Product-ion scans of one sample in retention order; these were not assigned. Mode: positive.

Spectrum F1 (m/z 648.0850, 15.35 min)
273.1109; 391 | 413.2765; 434 | 462.9691; 456 | 517.0938; 565 | 550.3287; 434 | 602.2693; 434 | 620.3980; 999 | 634.6548; 391

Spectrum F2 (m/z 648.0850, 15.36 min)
96.9229; 555 | 197.1281; 944 | 217.0876; 721 | 275.0999; 666 | 344.0629; 694 | 357.1475; 583 | 375.2985; 555 | 403.1721; 583 | 405.1288; 860 | 576.8923; 999

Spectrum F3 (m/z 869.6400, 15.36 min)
316.1689; 68 | 382.0995; 47 | 578.3739; 63 | 649.1025; 87 | 712.2603; 60 | 732.8684; 89 | 755.3955; 63 | 814.3894; 58 | 814.8900; 53 | 855.9797; 47 | 869.6522; 999

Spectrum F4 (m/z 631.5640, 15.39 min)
205.1993; 733 | 226.9481; 632 | 316.2442; 699 | 344.1425; 699 | 344.9432; 999 | 384.9588; 632 | 395.0994; 599 | 522.9471; 932 | 571.4320; 699 | 590.5415; 599 | 605.4407; 699

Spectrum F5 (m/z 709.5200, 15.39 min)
274.1529; 644 | 280.1773; 999 | 327.2079; 677 | 429.1480; 741 | 438.0098; 903 | 454.9421; 999 | 469.3640; 709 | 481.3939; 644 | 609.4016; 644 | 621.4408; 774 | 663.4559; 805 | 664.4078; 677 | 668.9466; 805 | 673.5185; 677

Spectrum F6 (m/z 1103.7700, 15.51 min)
420.0307; 45 | 441.3034; 152 | 443.0882; 114 | 622.9283; 48 | 685.4332; 999 | 686.3988; 48 | 686.4401; 356 | 687.4489; 139 | 834.6709; 50 | 856.3577; 68 | 930.0256; 61 | 935.2040; 66 | 1084.7158; 63 | 1103.7567; 189

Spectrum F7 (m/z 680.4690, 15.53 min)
393.0779; 69 | 456.0135; 63 | 495.3033; 87 | 551.3212; 228 | 551.3418; 542 | 552.3185; 124 | 555.9717; 72 | 607.3967; 999 | 608.3895; 323 | 608.4330; 169 | 663.4405; 460 | 663.4710; 551 | 664.4590; 353 | 680.4749; 66

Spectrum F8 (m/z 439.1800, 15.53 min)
133.0842; 113 | 135.0972; 89 | 199.1487; 40 | 288.1526; 42 | 327.0806; 999 | 328.0843; 161 | 328.1010; 40 | 328.6925; 38 | 357.1556; 66 | 383.1412; 477 | 384.1337; 36 | 384.1537; 282

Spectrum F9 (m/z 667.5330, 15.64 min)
81.0309; 321 | 139.9200; 535 | 206.9506; 321 | 233.1747; 393 | 377.2692; 375 | 438.8350; 321 | 440.2198; 999 | 586.9701; 357 | 604.5389; 321 | 605.3558; 375 | 611.3865; 357 | 627.4725; 624

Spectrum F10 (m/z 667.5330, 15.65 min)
181.9556; 999 | 385.2110; 636 | 410.2848; 545 | 457.2149; 878 | 489.4620; 606 | 499.2898; 666 | 517.7480; 726 | 574.8843; 999

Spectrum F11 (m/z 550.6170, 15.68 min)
201.1013; 134 | 203.0696; 134 | 210.1535; 297 | 243.9402; 146 | 270.3172; 134 | 295.3143; 191 | 345.0748; 168 | 364.0892; 140 | 432.3622; 297 | 439.1977; 241 | 439.2138; 106 | 466.1711; 185 | 495.2726; 999 | 515.3423; 112

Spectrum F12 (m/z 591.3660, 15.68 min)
99.0817; 524 | 141.9164; 474 | 200.1106; 899 | 301.9583; 625 | 371.1642; 974 | 485.9051; 999 | 495.2685; 799 | 510.7885; 649 | 510.9870; 450 | 526.7030; 524 | 532.9254; 524

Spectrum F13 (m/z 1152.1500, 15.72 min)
488.3528; 57 | 587.5431; 999 | 587.5733; 269 | 587.5941; 75 | 588.5058; 66 | 588.5596; 574 | 589.5514; 71 | 627.4833; 47 | 652.1505; 64 | 878.5471; 47 | 1060.3916; 52

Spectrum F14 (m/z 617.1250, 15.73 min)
233.2344; 999 | 283.2735; 732 | 302.0656; 632 | 328.9828; 666 | 440.1566; 666 | 525.1054; 732 | 530.4517; 666

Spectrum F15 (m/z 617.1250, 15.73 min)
224.0922; 857 | 227.9693; 999 | 249.0729; 510 | 251.1626; 469 | 261.0536; 510 | 271.0896; 428 | 359.0643; 408 | 362.0753; 428 | 465.0750; 408 | 479.2452; 571 | 494.7541; 408 | 577.4919; 510

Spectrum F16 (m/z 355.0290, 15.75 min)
73.0465; 358 | 103.0090; 358 | 105.0742; 717 | 121.0638; 377 | 149.0590; 603 | 150.0920; 339 | 173.0787; 339 | 175.0733; 999 | 193.0752; 339 | 229.0805; 415 | 251.9588; 415 | 266.9964; 931 | 296.1001; 358 | 315.1515; 358

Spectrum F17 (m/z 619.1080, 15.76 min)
256.2311; 375 | 270.3087; 437 | 290.2220; 562 | 356.1188; 375 | 391.9355; 395 | 454.9432; 500 | 536.9764; 999

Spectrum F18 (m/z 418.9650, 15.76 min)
98.0352; 33 | 149.0259; 84 | 189.0523; 39 | 400.9877; 999 | 401.9771; 104 | 401.9918; 194

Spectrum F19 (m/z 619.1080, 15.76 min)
132.9849; 489 | 158.9683; 574 | 207.1416; 510 | 245.1156; 702 | 342.1772; 999 | 461.3158; 446 | 580.2662; 510

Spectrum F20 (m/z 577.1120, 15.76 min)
221.0818; 603 | 221.0921; 200 | 222.0735; 110 | 222.0958; 129 | 266.9921; 376 | 267.0024; 174 | 281.0497; 307 | 281.0589; 408 | 327.9672; 165 | 355.0693; 999 | 355.0879; 469 | 356.0720; 275 | 400.9881; 245 | 494.9539; 138

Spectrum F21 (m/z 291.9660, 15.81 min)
91.0603; 40 | 133.1068; 30 | 250.9692; 999 | 251.9634; 72 | 251.9809; 100 | 275.9128; 36

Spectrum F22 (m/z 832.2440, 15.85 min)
221.0933; 175 | 281.0500; 107 | 281.0638; 265 | 355.0711; 999 | 355.0851; 198 | 356.0722; 269 | 429.0783; 117 | 429.0913; 105 | 429.1110; 130 | 430.1015; 110 | 459.0320; 107 | 503.1093; 122 | 537.8394; 125 | 569.3657; 123

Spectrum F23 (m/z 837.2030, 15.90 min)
357.0667; 999 | 425.1596; 428 | 431.0940; 476 | 761.7175; 524 | 775.5126; 524

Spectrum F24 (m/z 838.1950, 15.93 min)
247.8265; 52 | 315.2083; 71 | 355.0610; 38 | 369.2989; 31 | 434.1011; 34 | 527.4327; 48 | 798.0842; 41 | 838.1977; 999

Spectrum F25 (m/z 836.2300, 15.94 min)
223.0721; 372 | 281.0582; 470 | 282.0574; 705 | 283.0551; 588 | 284.0561; 509 | 357.0656; 999 | 358.0742; 392 | 429.0839; 392 | 430.0955; 352 | 431.0866; 392 | 452.3207; 352 | 467.6797; 392 | 507.1026; 745 | 508.1048; 352

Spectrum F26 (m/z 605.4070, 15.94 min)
203.0745; 125 | 437.2136; 62 | 437.2303; 81 | 522.9387; 51 | 523.9506; 84 | 523.9825; 51 | 524.9786; 192 | 605.4091; 999

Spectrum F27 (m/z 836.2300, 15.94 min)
205.9172; 410 | 208.0331; 295 | 221.0826; 884 | 233.9144; 344 | 247.1302; 410 | 296.1235; 377 | 298.0956; 868 | 357.0789; 328 | 358.0820; 639 | 429.0855; 328 | 507.1229; 999 | 561.3558; 393 | 652.1721; 344 | 827.7567; 491

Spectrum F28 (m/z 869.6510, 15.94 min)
569.1052; 54 | 583.7292; 78 | 632.1065; 87 | 699.9388; 72 | 741.6380; 155 | 771.4297; 105 | 773.3293; 120 | 788.9482; 63 | 793.7678; 63 | 828.8317; 60 | 828.9650; 66 | 869.6472; 999

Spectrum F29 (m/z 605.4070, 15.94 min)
151.0924; 675 | 219.0981; 567 | 235.1012; 999 | 239.1629; 810 | 243.1209; 675 | 262.1307; 810 | 264.1719; 648 | 302.9380; 648 | 346.6570; 540 | 376.1864; 567 | 409.1540; 891 | 483.4953; 729 | 510.9107; 648 | 527.4039; 567

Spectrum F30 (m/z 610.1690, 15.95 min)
147.0679; 36 | 147.0766; 57 | 221.0863; 266 | 222.0903; 95 | 267.0044; 47 | 281.0512; 217 | 355.0712; 999 | 355.0996; 50 | 356.0698; 390 | 400.9881; 47 | 415.0415; 78 | 416.0474; 39

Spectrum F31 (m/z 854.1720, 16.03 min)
198.1337; 455 | 365.1950; 149 | 447.3016; 149 | 468.8871; 182 | 480.0239; 198 | 490.9453; 165 | 614.3079; 529 | 700.4453; 231 | 709.9698; 157 | 789.5229; 182 | 812.9178; 174 | 813.0328; 190 | 854.1800; 999

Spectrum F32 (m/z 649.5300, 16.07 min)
235.0568; 192 | 304.1397; 192 | 369.1568; 214 | 378.8445; 225 | 437.0965; 225 | 447.2972; 225 | 496.2860; 492 | 496.3703; 235 | 499.3953; 192 | 516.1210; 214 | 621.4625; 225 | 623.3826; 299 | 649.5225; 999

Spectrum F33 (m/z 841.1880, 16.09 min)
219.0971; 53 | 655.3881; 103 | 819.7863; 56 | 841.1906; 999

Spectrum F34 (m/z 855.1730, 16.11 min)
505.0041; 51 | 586.9007; 54 | 609.1415; 105 | 616.9225; 46 | 653.9503; 76 | 663.9000; 154 | 838.0494; 54 | 855.1733; 999

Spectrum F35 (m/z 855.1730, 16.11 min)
243.9518; 64 | 250.0742; 53 | 387.1541; 55 | 482.1882; 88 | 617.5099; 44 | 619.6490; 119 | 664.4502; 50 | 703.4092; 44 | 724.1426; 55 | 738.7480; 53 | 770.5746; 46 | 838.0384; 162 | 855.1728; 999

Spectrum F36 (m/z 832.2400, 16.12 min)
207.0406; 31 | 221.0828; 121 | 221.0943; 51 | 281.0523; 301 | 282.0531; 40 | 282.0700; 31 | 295.1024; 50 | 355.0713; 999 | 356.0754; 197 | 429.0897; 82 | 429.1078; 32 | 503.1072; 65 | 503.1240; 36 | 832.2405; 157

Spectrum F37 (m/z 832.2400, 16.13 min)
221.0797; 51 | 221.0897; 102 | 281.0519; 175 | 282.0535; 40 | 355.0713; 999 | 356.0729; 165 | 429.0906; 115 | 503.1044; 51 | 832.2457; 217

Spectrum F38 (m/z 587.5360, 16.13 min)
132.9877; 832 | 192.9204; 999 | 317.2444; 749 | 333.2105; 832 | 504.9576; 832 | 559.3596; 749

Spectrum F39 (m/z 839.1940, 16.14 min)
221.0889; 644 | 284.0533; 999 | 359.0745; 533 | 435.1018; 555 | 647.9224; 400 | 685.9360; 711

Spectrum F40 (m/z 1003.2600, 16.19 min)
277.2172; 12 | 281.0508; 11 | 450.1169; 14 | 546.6375; 27 | 695.4771; 31 | 808.6268; 15 | 827.6530; 13 | 921.9307; 15 | 985.7172; 13 | 1003.2486; 999

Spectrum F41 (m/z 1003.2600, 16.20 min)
81.0254; 23 | 356.0770; 33 | 371.1110; 25 | 374.1012; 19 | 676.9307; 38 | 748.7778; 20 | 802.8295; 19 | 870.8782; 19 | 878.1516; 21 | 889.3276; 38 | 918.9925; 29 | 947.5361; 45 | 968.7987; 23 | 1003.2479; 999

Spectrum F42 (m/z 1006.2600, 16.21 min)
370.0542; 45 | 583.3280; 45 | 830.4832; 52 | 835.8522; 62 | 924.9113; 59 | 1006.2471; 999

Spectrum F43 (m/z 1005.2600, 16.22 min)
435.3046; 50 | 834.9359; 56 | 852.7572; 84 | 899.3275; 50 | 904.0032; 84 | 1005.2628; 999

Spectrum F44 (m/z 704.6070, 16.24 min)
194.9990; 618 | 344.0808; 428 | 409.7554; 476 | 522.2599; 999 | 569.0070; 571 | 610.5432; 428

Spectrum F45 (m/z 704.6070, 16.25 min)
90.9780; 486 | 123.1214; 999 | 167.0348; 540 | 284.0083; 486 | 302.9133; 540 | 375.9583; 648 | 525.3340; 486 | 551.3389; 675 | 622.9463; 540 | 689.7552; 648

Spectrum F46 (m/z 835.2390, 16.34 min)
221.0864; 296 | 222.0928; 122 | 281.0498; 332 | 282.0555; 307 | 343.0168; 110 | 355.0645; 358 | 355.0791; 161 | 356.0764; 437 | 357.0690; 999 | 358.0737; 183 | 431.0852; 176 | 505.1157; 101 | 579.1235; 93 | 835.2363; 262

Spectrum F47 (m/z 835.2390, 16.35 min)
221.0838; 265 | 222.0842; 124 | 281.0504; 216 | 283.0532; 536 | 355.0726; 400 | 356.0750; 438 | 357.0653; 999 | 357.0806; 519 | 358.0677; 482 | 429.1088; 297 | 430.0905; 122 | 432.0789; 165 | 506.0991; 152 | 835.2386; 435

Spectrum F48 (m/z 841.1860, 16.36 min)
205.0239; 38 | 252.1667; 66 | 303.1619; 36 | 353.2377; 36 | 427.1896; 34 | 444.1457; 40 | 453.9961; 44 | 630.4564; 51 | 796.5272; 74 | 799.6064; 34 | 841.1904; 999

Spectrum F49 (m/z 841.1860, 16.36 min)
250.9148; 193 | 253.2908; 94 | 325.9923; 119 | 570.0363; 89 | 579.1373; 134 | 615.5429; 396 | 740.9156; 94 | 757.9883; 94 | 801.0775; 99 | 807.7654; 89 | 841.1777; 999

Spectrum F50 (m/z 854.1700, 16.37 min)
145.0813; 51 | 374.2359; 87 | 398.2320; 38 | 409.0658; 40 | 411.0990; 51 | 427.0539; 42 | 441.8159; 45 | 458.3836; 47 | 461.9032; 42 | 809.9998; 76 | 826.2570; 38 | 839.0457; 51 | 839.1473; 57 | 854.1624; 999

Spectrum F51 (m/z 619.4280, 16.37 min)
101.0972; 749 | 228.0099; 678 | 231.0938; 999 | 292.9592; 714 | 353.0579; 856 | 371.7327; 642 | 382.0857; 963 | 451.0505; 714 | 579.4670; 678 | 591.3546; 785 | 617.6381; 642

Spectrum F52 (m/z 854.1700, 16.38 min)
283.9073; 28 | 287.1179; 65 | 343.2260; 28 | 412.0581; 46 | 455.3084; 31 | 577.4828; 31 | 611.4047; 43 | 635.0171; 37 | 693.3533; 32 | 712.3176; 28 | 772.0436; 31 | 827.2902; 36 | 838.5715; 37 | 854.1691; 999

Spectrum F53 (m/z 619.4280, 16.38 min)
85.1042; 999 | 178.9971; 702 | 365.0960; 486 | 369.3840; 513

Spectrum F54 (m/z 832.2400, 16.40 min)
221.0843; 112 | 281.0516; 306 | 282.0598; 34 | 295.1072; 53 | 355.0709; 999 | 356.0728; 233 | 429.0943; 53 | 503.1071; 61 | 578.1317; 36 | 832.2415; 176

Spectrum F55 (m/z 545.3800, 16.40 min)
151.1043; 626 | 217.0874; 999 | 301.1761; 353 | 348.1785; 431 | 415.2305; 392 | 500.4261; 353

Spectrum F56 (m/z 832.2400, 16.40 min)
221.0864; 138 | 281.0520; 231 | 282.0576; 36 | 295.1037; 34 | 355.0703; 999 | 356.0695; 210 | 356.0926; 38 | 429.0883; 76 | 503.1016; 34 | 503.1206; 57 | 504.1118; 47 | 577.1336; 36 | 832.2404; 173

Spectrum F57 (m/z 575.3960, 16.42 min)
181.0763; 870 | 468.2926; 645 | 482.4075; 999 | 485.2074; 709

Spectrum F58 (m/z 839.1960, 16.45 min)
175.0361; 13 | 231.9870; 10 | 234.1673; 10 | 243.1599; 15 | 250.8739; 10 | 270.0067; 20 | 344.0109; 16 | 433.0849; 9 | 504.8665; 18 | 756.9578; 17 | 770.7549; 12 | 775.5001; 15 | 822.5630; 10 | 839.1947; 999

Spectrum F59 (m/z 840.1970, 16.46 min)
228.9572; 20 | 243.9391; 20 | 331.0138; 37 | 342.0092; 20 | 355.0706; 21 | 356.0632; 26 | 358.0699; 20 | 463.1630; 34 | 491.0008; 27 | 570.5063; 31 | 708.9065; 54 | 737.5341; 31 | 800.9276; 21 | 840.2001; 999

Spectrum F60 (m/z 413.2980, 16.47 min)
175.0320; 126 | 245.1250; 120 | 261.1053; 120 | 277.1026; 133 | 300.1354; 120 | 413.2964; 999

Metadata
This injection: run type: blank
Title: CoverCrop RootExudates LCMS/MS DDA
